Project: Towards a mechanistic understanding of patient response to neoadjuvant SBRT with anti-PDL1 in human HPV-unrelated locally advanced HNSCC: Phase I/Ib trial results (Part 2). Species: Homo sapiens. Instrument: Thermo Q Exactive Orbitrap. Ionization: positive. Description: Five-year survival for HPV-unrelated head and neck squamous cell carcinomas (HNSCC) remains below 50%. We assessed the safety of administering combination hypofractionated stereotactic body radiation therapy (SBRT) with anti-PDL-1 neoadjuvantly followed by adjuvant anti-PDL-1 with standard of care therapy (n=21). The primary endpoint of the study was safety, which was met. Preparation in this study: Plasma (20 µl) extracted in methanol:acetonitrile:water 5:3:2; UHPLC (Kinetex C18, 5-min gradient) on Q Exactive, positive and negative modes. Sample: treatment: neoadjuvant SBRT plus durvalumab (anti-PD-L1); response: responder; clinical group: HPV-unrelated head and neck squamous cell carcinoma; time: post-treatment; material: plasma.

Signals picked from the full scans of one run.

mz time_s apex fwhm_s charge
343.923 227 1.4e5 4 -
219.032 227 9.4e4 1 -
208.990 227 6.7e4 1 -
124.543 227 6.5e4 1 -
279.646 227 5.1e4 1 -
286.906 227 4.8e4 1 -
117.027 228 3.0e5 2 -
95.044 228 3.9e5 3 -
151.950 228 3.3e5 12 -
116.517 228 3.3e5 3 -
704.578 228 3.0e5 4 -
137.037 228 2.9e5 1 -
94.545 228 2.7e5 4 -
182.962 228 2.7e5 10 -
94.547 228 2.6e5 2 -
180.044 228 2.4e5 5 -
103.011 228 2.3e5 5 -
104.008 228 2.2e5 4 -
400.265 228 2.1e5 3 -
343.285 228 2.0e5 3 -
204.011 228 2.0e5 9 -
482.323 228 2.0e5 4 -
332.673 228 1.9e5 3 -
161.995 228 1.9e5 3 -
225.987 228 1.9e5 8 -
546.354 228 1.8e5 4 -
150.988 228 1.7e5 6 -
117.015 228 1.6e5 2 -
129.524 228 1.6e5 2 -
81.996 228 1.6e5 1 -
104.955 228 1.5e5 5 -
478.329 228 1.4e5 4 -
87.509 228 1.4e5 6 -
125.963 228 1.4e5 2 -
786.596 228 1.2e5 4 -
732.553 228 1.1e5 2 -
125.529 228 3.8e5 23 -
225.972 228 3.5e5 7 -
810.600 228 2.9e5 4 1
131.023 228 2.7e5 3 -
